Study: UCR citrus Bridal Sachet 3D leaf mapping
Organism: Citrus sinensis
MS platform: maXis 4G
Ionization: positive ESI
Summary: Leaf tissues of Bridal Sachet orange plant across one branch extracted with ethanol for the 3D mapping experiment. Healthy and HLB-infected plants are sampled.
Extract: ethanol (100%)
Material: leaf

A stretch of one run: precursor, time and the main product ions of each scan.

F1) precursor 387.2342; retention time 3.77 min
387.2347; 100
371.2330; 6
269.1385; 6
319.0764; 6
209.0831; 5
241.1107; 5
292.2065; 5
177.0477; 5
270.1377; 5
279.3215; 5
184.9472; 4
317.0648; 4
81.0352; 4
93.0711; 4
208.0762; 4
368.0804; 4
318.0615; 4
382.0726; 3
316.0746; 3
127.0313; 3
199.1543; 3
279.0373; 3
309.1178; 2
291.8915; 2

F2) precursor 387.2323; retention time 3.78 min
387.2345; 100
177.0522; 20
346.1428; 13
277.0860; 11
377.0815; 11
181.0510; 10
376.0835; 10
275.2103; 9
367.1025; 9
323.0959; 8
239.1979; 8
295.0625; 8
368.2509; 8
369.0023; 8
361.0590; 7
285.2058; 7
354.1962; 7
213.0581; 6
269.1314; 6
385.2227; 6
385.2512; 6
367.1648; 4

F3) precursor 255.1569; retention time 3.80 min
255.1567; 100
105.0336; 12
239.1452; 5
243.1050; 4
159.1164; 4
103.0427; 3
252.0933; 3
138.1013; 3
105.0679; 3
213.1852; 3
239.0923; 3
251.0388; 3
85.0237; 3
177.0441; 3
243.0556; 3
244.0927; 3
191.1350; 2
239.1693; 2
237.1396; 2
111.0777; 2
219.0194; 2
85.0593; 2
240.0303; 2
139.1086; 2
245.0042; 2
253.0432; 2
93.0644; 2
136.0098; 2

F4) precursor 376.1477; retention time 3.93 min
376.1473; 100
130.0629; 17
170.0585; 5
348.0913; 3
162.0035; 3
362.1540; 3
298.1816; 3
314.1383; 3
149.0659; 3
324.1204; 3
277.0978; 3
180.1055; 2
203.0461; 2
242.0741; 2
330.1188; 2
341.1448; 2
230.0792; 2
319.1362; 2
131.0598; 2
278.1418; 2
362.6604; 2
367.1284; 2
276.1054; 2
358.1197; 2
271.1334; 2
298.1194; 2
350.1176; 2
179.1182; 2

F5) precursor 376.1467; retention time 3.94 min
376.1462; 100
130.0635; 30
353.1398; 8
312.1114; 7
269.0858; 6
148.0688; 6
311.1147; 5
289.1152; 5
223.0691; 5
170.0618; 5
171.0652; 5
103.0543; 5
181.0585; 5
362.6550; 4
339.1349; 4
169.0802; 4
246.0693; 4
251.0918; 4
320.1350; 4
340.1318; 4
174.9491; 4
198.0693; 4
311.0730; 4
349.1434; 4
115.0351; 4
218.0829; 3
229.0693; 3
268.0986; 3

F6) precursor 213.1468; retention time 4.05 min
213.1448; 100
84.9596; 15
195.1217; 13
135.1151; 8
95.0866; 7
153.0527; 5

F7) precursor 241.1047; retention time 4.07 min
241.1043; 100
223.1688; 11
148.1184; 9
114.1026; 8
230.0420; 8
233.0309; 8
95.0871; 7
145.0496; 7
221.0579; 7
187.1525; 6
220.9881; 6
210.1096; 6
219.1760; 6
123.1168; 6
147.1078; 6
218.1056; 6
176.9797; 6
206.9477; 6
226.1432; 5
213.0664; 5
167.1038; 5
138.9859; 4
166.0872; 4

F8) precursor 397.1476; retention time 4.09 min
397.1461; 100
325.1236; 29
327.1274; 8
324.3893; 6
310.1666; 6
290.9922; 5
213.1449; 4
300.9315; 4
360.2148; 4
387.3263; 4
395.1705; 4
114.1036; 4
182.0519; 4
239.0815; 4
329.0853; 4
325.1748; 3
257.0605; 3
353.1121; 3
394.6769; 2

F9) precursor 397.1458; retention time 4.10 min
397.1462; 100
325.1256; 27
381.3337; 13
259.0003; 10
381.2596; 10
117.0880; 9
367.0912; 9
235.1215; 7
329.2404; 5

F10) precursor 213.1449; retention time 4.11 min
213.1460; 100
195.1334; 14
198.1577; 8
177.0940; 8
141.0890; 7
190.0101; 6
177.1227; 5

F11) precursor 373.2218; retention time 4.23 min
373.2207; 100
333.0807; 11
313.2105; 11
221.1178; 9
326.0456; 9
212.0627; 9
229.1450; 8
262.0729; 8
343.1205; 8
252.0962; 7
325.1245; 7
345.0925; 7
303.0387; 6
257.1196; 5

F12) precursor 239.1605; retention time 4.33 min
124.9879; 100
202.1264; 88
171.0140; 84
222.1527; 72
219.8732; 48

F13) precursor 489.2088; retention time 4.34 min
489.2147; 100
177.0573; 29
443.2067; 28
369.1720; 25
411.1880; 24
261.1288; 23
471.1985; 23
168.1010; 22
161.0624; 21
365.1691; 20
209.0929; 19
393.1651; 19
414.8311; 17
81.0719; 17
283.1204; 16
215.0800; 16
397.0690; 16
213.0940; 15
238.0956; 15
291.1507; 15
145.0174; 14
426.1913; 14
445.2274; 14
133.0578; 14
239.1035; 14
453.1841; 14
177.1375; 13
409.1992; 13

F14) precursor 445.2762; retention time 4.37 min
445.2768; 100
443.2592; 8
339.8027; 6
117.0876; 5
325.1124; 5
443.2985; 4
355.0674; 4
369.2117; 4
172.1149; 4
221.0915; 4
426.3135; 4
426.2018; 4
81.0682; 3
176.1454; 3
279.1334; 3
442.3419; 3
354.0535; 3
425.2910; 3
387.1457; 3
317.1277; 2
345.2504; 2
293.0301; 2
426.3625; 2
219.0165; 2

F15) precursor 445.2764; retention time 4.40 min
445.2783; 100
252.0063; 6
396.0779; 6
426.3215; 6
165.0911; 6
105.0349; 6
349.2475; 5
99.0526; 5
299.0531; 5
329.0956; 4
149.0587; 4
427.1308; 4
219.1172; 4
363.0135; 4
351.1992; 3
399.0485; 3
312.1482; 3
213.1481; 3
361.0852; 3
351.1384; 3
426.0981; 3
212.1111; 2

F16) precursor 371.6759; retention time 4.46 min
371.6751; 100
340.6609; 21
326.6601; 14
349.6645; 14
343.0791; 12
341.1553; 8
330.1507; 7
315.1313; 6
285.1459; 6
362.6729; 6
229.0340; 5
299.1395; 5
282.1134; 5
150.0422; 5
263.1339; 5
261.0494; 5
282.0631; 5
285.0574; 5
350.1772; 5
230.1206; 4
272.1278; 4
281.1406; 4
300.8886; 4
220.0969; 4
310.1541; 4
199.0751; 4
279.1223; 4
307.1354; 4

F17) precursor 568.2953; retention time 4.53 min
99.0434; 100
568.2917; 48
347.1729; 11
327.0833; 9
264.2352; 8
183.0851; 8
394.1140; 7
343.0728; 7
178.0894; 7
395.1165; 7
360.9851; 6
91.0544; 6
307.2910; 6
403.6969; 6
565.2603; 5
253.1002; 5
101.0491; 5
139.1096; 5
249.0597; 5
319.1511; 5
225.0846; 5
297.1167; 5
421.1788; 5
566.3748; 5
213.0985; 4
245.0819; 4
499.1869; 4
361.0429; 4

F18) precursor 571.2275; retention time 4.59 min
571.2296; 100
159.1158; 33
323.1755; 30
569.2915; 13
117.0717; 10
177.1279; 7
305.1689; 6
147.0574; 5
115.0519; 4
160.1197; 4
324.1785; 4
131.0879; 3
85.0267; 2
127.0397; 2
201.1255; 2
178.1302; 2
118.0837; 2
105.0199; 2
327.1618; 2
371.1543; 2
116.0634; 2
195.0287; 2
225.1246; 1
145.0511; 1
407.1735; 1
285.1432; 1
389.1522; 1
281.1774; 1

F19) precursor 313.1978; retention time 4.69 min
313.1992; 100
311.1831; 18
179.0542; 8
97.1005; 7
191.1832; 7
285.1009; 7
311.2437; 6
261.1829; 6
269.8833; 6
131.0462; 4

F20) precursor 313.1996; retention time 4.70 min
313.2007; 100
311.1784; 16
159.0932; 10
149.0649; 10
179.1386; 9
254.0596; 8
95.0836; 7
131.0484; 6
207.1162; 6
246.0775; 4

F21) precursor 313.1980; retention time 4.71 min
313.1982; 100
311.1596; 7
215.0133; 6
235.1196; 6
153.1291; 5
298.1458; 4
161.1346; 4
244.0974; 4
187.1194; 4
171.0252; 3
294.2570; 3
149.0643; 3
203.0849; 3
282.0930; 3
304.1046; 3
149.0457; 3
160.1441; 3
271.1203; 3
266.9792; 3
126.0520; 3
193.1258; 3
195.1389; 3
273.0651; 3
155.1041; 2
255.1423; 2
132.9794; 2
277.1831; 2
307.3230; 2

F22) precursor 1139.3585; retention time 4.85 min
395.1099; 100
396.1134; 21
767.2314; 19
365.0634; 9
768.2347; 7
380.0859; 4
397.1173; 3
366.0684; 2

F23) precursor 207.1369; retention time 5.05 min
207.1394; 100
161.1331; 26
189.1270; 25
131.0004; 22
133.1023; 21
93.0683; 18
147.1161; 16
149.0105; 15
172.1263; 13
167.1072; 12
162.0099; 12
149.0930; 11
161.0634; 11
178.0730; 11
135.0791; 10
190.0249; 10
171.1211; 10
183.1104; 10
109.1002; 9
162.1348; 9
177.0554; 9
127.0749; 8
101.0567; 8
183.9926; 8

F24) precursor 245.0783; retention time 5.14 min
245.0761; 100
219.0423; 28
158.0207; 21
193.1291; 16
236.0734; 16
149.0274; 15
222.1059; 14
157.9937; 14
191.0765; 14
120.0597; 13
212.1142; 13
193.0477; 13
149.0781; 12
175.0608; 12
193.9928; 12
203.0369; 11
196.1166; 11
202.1241; 11
227.1323; 11
177.0084; 10
177.0540; 10
133.1003; 10
149.0939; 10
161.9700; 10
226.1595; 10
134.0345; 9
172.0979; 9
182.1592; 9

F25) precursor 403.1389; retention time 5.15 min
241.0681; 100
403.1442; 82
211.0247; 39
373.0870; 28
183.0276; 18
229.0360; 14
215.1263; 13
313.1281; 11
284.0613; 10
242.0673; 10
373.1281; 10
100.0997; 9
208.0358; 9
388.1147; 9
244.0480; 9
254.0775; 9
312.0903; 9
212.0204; 9
212.0403; 9
187.1250; 8
314.0739; 8
163.0694; 8
226.0445; 8
387.1504; 7
341.0756; 7
356.0820; 7
163.1102; 7
387.1023; 7

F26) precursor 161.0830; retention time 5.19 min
138.0706; 100
132.0397; 65
161.0863; 65
150.0717; 61
120.0503; 56
137.0813; 55
141.0784; 53
149.0596; 52
129.0615; 50
99.0334; 48
108.0408; 45
154.0688; 45
84.0770; 42
117.0512; 42
76.0369; 32
138.1320; 31
141.9895; 27
149.0244; 27

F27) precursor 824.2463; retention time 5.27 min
425.1205; 100
395.0730; 26
426.1240; 20
410.0974; 9
623.1818; 5
401.0730; 3
623.6788; 3
396.0779; 2
427.1249; 2

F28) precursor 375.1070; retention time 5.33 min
373.2541; 100
375.1022; 88
345.0630; 40
360.0846; 18
373.1254; 9
190.0937; 8
334.1847; 8
197.0096; 7
133.0282; 7
169.0135; 7
359.0542; 7
298.0371; 7
269.0999; 6
289.0688; 6
312.0295; 6
329.0883; 6
342.1167; 6
189.0154; 5
329.0467; 5
239.1256; 5
357.0906; 5
264.9480; 5
303.1467; 5
328.0763; 5
215.0172; 5
315.0934; 5
82.0346; 4
357.1631; 4

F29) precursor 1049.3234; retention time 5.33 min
365.0996; 100
707.2102; 18
366.0995; 12
367.1073; 8
708.2219; 7
350.0770; 5
448.0762; 4
193.1207; 4
122.0373; 3
173.1083; 3
762.6760; 3
211.1167; 3
288.2387; 3
478.1453; 3
133.0907; 3
1006.7632; 3
1044.0258; 3
368.1127; 2
396.2049; 2
205.0938; 2
348.9981; 2
527.0313; 2
969.9467; 2
223.0630; 2
336.0097; 2
593.0279; 2
842.0417; 2
971.3051; 2

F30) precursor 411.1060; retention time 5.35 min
411.1087; 100
231.0257; 13
381.0612; 13
396.0721; 9
219.0220; 8
145.1222; 8
255.1467; 7
119.0812; 6
381.1715; 6
242.1215; 5
408.2443; 5
359.1327; 5
392.9950; 5
281.0695; 4
263.1421; 4
378.0568; 4

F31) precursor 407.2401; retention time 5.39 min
407.2409; 100
403.1447; 5
405.1501; 2
295.1482; 2
389.1233; 2
405.2536; 2
333.1683; 2
351.1718; 1
352.2597; 1
362.1427; 1
221.1377; 1
386.2017; 1
404.0182; 1
263.1174; 1
342.1347; 1
404.1400; 1
111.0784; 1
393.7153; 1
194.1120; 1
353.0250; 1
245.1400; 1
313.0777; 1
360.6525; 1
374.0723; 1
350.2411; 1
240.1356; 1
280.0345; 1
309.1627; 1

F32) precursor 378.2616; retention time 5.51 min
378.2583; 100
356.2190; 12
240.9100; 8
357.8381; 8
221.0761; 7
267.1090; 7
334.1107; 6
164.9169; 6
237.0817; 6
376.2515; 6
320.2556; 4
151.1063; 4
353.0634; 4
364.9848; 3

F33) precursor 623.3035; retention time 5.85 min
621.4174; 100
323.1437; 32
324.1490; 8
401.0357; 5
322.9865; 5
255.1674; 4
269.1243; 4
545.1867; 4
420.1285; 4
566.2014; 4
90.9748; 3
233.1881; 3
281.1582; 3
569.2939; 3
604.4129; 3
550.0357; 3
128.9566; 3
403.2287; 3
404.1093; 3
417.0551; 3
485.1347; 3
398.2096; 2
574.1398; 2
491.2908; 2

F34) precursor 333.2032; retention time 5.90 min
333.2018; 100
323.1478; 12
269.1403; 11
149.0588; 11
331.1012; 5
331.2078; 5
307.1416; 4
322.2057; 4
268.9396; 3
326.7266; 3
131.0011; 3
240.1646; 3
228.1409; 3
264.1304; 3
225.0372; 3
302.1507; 3
324.1374; 3
269.0920; 3
270.1527; 3
293.0342; 3
294.1109; 3
239.1626; 3
93.0260; 2
105.0634; 2
159.0775; 2
121.0645; 2
237.0629; 2
290.0962; 2

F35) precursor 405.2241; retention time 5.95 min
405.2241; 100
373.0976; 7
375.0684; 6
403.1166; 4
358.0430; 4
375.8700; 4
217.0504; 4
355.0694; 4
376.0792; 3
199.0174; 3
265.1410; 3
372.0768; 3
212.0581; 3
261.0378; 3
300.0599; 3
403.1455; 3
141.0738; 3
314.0270; 3
369.1231; 3
289.0279; 3
332.0246; 3
334.0322; 3
334.1926; 3
394.6813; 3
359.0635; 3
117.0856; 2
331.0401; 2
357.2025; 2

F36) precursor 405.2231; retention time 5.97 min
405.2228; 100
375.0676; 43
357.0572; 35
347.0770; 31
332.0541; 17
390.0977; 13
177.0537; 12
342.0300; 10
317.0331; 9
289.0375; 9
376.0715; 9
348.0732; 8
347.1124; 8
99.0793; 7
375.1610; 7
389.0677; 7
219.1055; 7
116.9427; 6
299.0746; 6
220.0687; 6
329.0661; 6
346.9834; 6
243.0310; 5
215.0229; 5
356.1849; 5
176.0473; 5
241.0578; 5
389.1055; 5

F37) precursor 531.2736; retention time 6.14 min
119.0846; 100
437.1943; 42
531.2778; 42
263.1292; 30
120.0889; 23
135.0758; 17
397.1942; 17
111.0425; 14
264.1268; 14
133.0659; 14
118.0986; 12
411.1847; 12
305.2579; 11
102.0872; 10
438.2045; 10
307.1126; 9
434.6779; 9
217.1306; 9
247.1401; 8
112.0447; 8
159.1121; 8
104.0602; 7
345.9355; 7
499.1005; 7
453.1528; 7
471.1716; 7
133.9465; 7
521.7789; 7

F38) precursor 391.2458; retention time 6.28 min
391.2439; 100
389.1195; 14
359.0766; 5
257.1086; 3
341.0696; 2
137.0995; 2
201.0654; 2
210.0063; 2
226.0660; 2
389.2301; 2
342.0817; 2
235.0367; 1
351.1265; 1
169.0401; 1
359.1858; 1
367.9743; 1
356.0911; 1
195.0212; 1
271.1744; 1
255.0680; 1
315.1604; 1
326.0913; 1
375.1777; 1
374.0888; 1
195.0979; 1
328.0903; 1
358.1016; 1
372.2340; 1

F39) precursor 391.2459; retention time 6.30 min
391.2466; 100
389.1222; 25
359.0798; 5
351.2549; 5
331.0869; 4
359.4440; 3
340.1934; 3
375.0989; 3
278.2187; 3
373.1020; 3
389.2418; 3
197.0283; 3
368.1169; 3
348.6832; 2
314.1487; 2
208.9253; 2
247.0865; 2
321.0579; 2
378.0500; 2
265.1674; 2
119.0868; 2
327.1921; 2
341.0532; 2
360.0748; 2
388.9753; 2
316.0732; 2
377.2191; 2
129.1233; 2

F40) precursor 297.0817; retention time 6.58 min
281.0468; 100
277.2189; 97
283.0269; 70
267.0031; 63
265.0203; 57
297.0819; 56
171.0526; 41
225.0403; 39
183.0999; 37
226.9887; 36
194.9968; 33
166.1317; 31
284.0080; 31
284.0377; 31
164.1172; 30
197.0115; 30
223.0200; 29
247.0108; 29
190.1572; 27
224.0265; 27
279.1970; 24
226.0321; 23
282.0576; 21
248.9953; 19

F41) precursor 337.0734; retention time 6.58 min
337.0739; 100
262.0655; 12
173.9962; 10
335.0711; 7
206.9735; 7
302.0566; 6
165.9591; 5
333.0529; 5
228.0434; 4
285.0197; 4

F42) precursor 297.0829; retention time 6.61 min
225.0438; 100
266.9967; 97
281.0505; 62
285.0290; 37
207.0235; 29
227.0306; 29
283.0294; 29
282.0224; 26
246.9800; 25
223.0258; 24
91.0467; 22
284.0272; 22
228.0716; 21
287.0568; 21
297.0844; 21
224.0339; 20
268.9896; 20
197.1383; 19
277.2208; 19
263.9666; 18
249.9991; 17
265.0193; 17
230.9376; 13
284.9577; 13
226.0422; 12
248.9909; 11

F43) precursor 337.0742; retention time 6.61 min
337.0745; 100
170.0288; 12
315.6845; 12
334.9677; 12
225.0606; 10
284.1823; 9
272.1946; 9
224.0647; 8
131.0783; 8
302.0546; 6
334.2117; 4
335.2189; 4

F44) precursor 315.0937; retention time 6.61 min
225.0423; 100
223.0645; 50
226.0430; 37
224.0612; 35
299.0641; 23
283.0296; 17
281.0495; 16
227.0288; 15
209.0185; 13
300.0662; 12
115.0610; 9
298.0811; 8
224.1353; 8
242.9245; 6
243.0550; 6
191.0063; 6
223.0248; 6
295.2212; 5
109.1010; 5
229.0233; 5
215.9490; 5
174.1183; 4
224.8495; 4
236.8770; 4
276.9810; 4
267.9821; 3

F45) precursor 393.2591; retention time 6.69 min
393.2645; 100
391.2461; 17
391.2039; 7
220.1255; 7
298.2723; 7
256.1197; 5
209.1149; 5
351.1827; 4
318.1701; 3
391.1218; 3
353.2771; 3

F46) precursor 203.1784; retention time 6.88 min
203.1769; 100
196.1132; 18
79.0510; 16
178.8394; 16
200.0449; 15
167.0630; 15
172.0899; 15
153.0312; 13
165.0557; 12
109.0845; 12
158.0214; 12
197.0907; 11
190.0876; 11
164.9811; 9
187.1110; 9
194.1111; 9
149.0927; 9
135.1223; 7
161.1404; 7

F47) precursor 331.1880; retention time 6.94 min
331.1856; 100
291.2021; 11
311.1370; 11
239.2324; 9
313.1921; 9
298.9750; 8
301.0850; 8
149.0574; 8
95.0866; 7
133.0861; 7
314.1734; 7
132.0896; 7
324.1728; 7
329.2410; 7
316.1279; 6
101.0796; 6
310.1219; 6
175.1089; 6
313.2400; 6
240.2722; 5
313.8778; 5
137.1263; 5
211.9111; 5
280.9621; 5
279.9542; 4
329.2000; 4
313.2749; 4
259.1967; 4

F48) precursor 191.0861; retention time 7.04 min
191.0834; 100
189.0508; 13
171.0481; 12
172.0264; 11
176.0448; 11
185.0169; 11
188.0188; 11
143.0511; 11
188.0541; 10
142.9508; 10
178.0383; 9
174.1025; 9
128.9505; 8
143.9738; 8
123.9674; 7
137.9655; 7
149.9391; 7
162.0147; 6
189.1023; 6

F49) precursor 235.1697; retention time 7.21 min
235.1674; 100
192.0937; 23
206.1023; 15
230.1285; 15
172.2125; 14
173.0143; 14
185.0896; 14
177.0081; 14
165.0825; 13
224.1494; 12
213.1183; 12
207.1177; 12
212.2304; 11
131.9768; 11
190.0323; 10
208.0992; 10
181.0936; 10
179.1101; 10
200.1024; 9
222.1000; 9
102.0616; 9
153.9577; 8
199.0484; 8
225.1400; 8
195.0060; 8
217.0396; 7
222.9401; 7

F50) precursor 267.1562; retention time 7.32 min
267.1588; 100
181.1167; 18
231.1347; 15
210.1279; 12
254.9809; 12
79.0545; 12
211.1407; 12
236.9784; 12
178.0144; 10
133.0616; 9
195.1471; 8
237.1221; 8
161.9864; 8
191.1821; 7
239.0334; 7
235.1569; 7
146.0932; 7
253.0538; 7
240.9331; 6
191.1465; 6

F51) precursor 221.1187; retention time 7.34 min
221.1154; 100
193.1232; 25
197.8239; 18
81.0679; 17
107.0864; 17
119.0028; 17
196.9802; 17
214.1197; 16
196.0915; 16
219.0906; 16
186.1064; 15
149.0106; 14
143.9862; 14
133.0662; 13
190.1096; 13
209.0868; 13
137.0563; 12
198.1083; 12
130.9996; 12
153.0497; 12
185.9990; 12
193.0187; 11
197.1069; 11
122.0589; 11
158.0378; 10
211.0801; 10
217.0748; 10
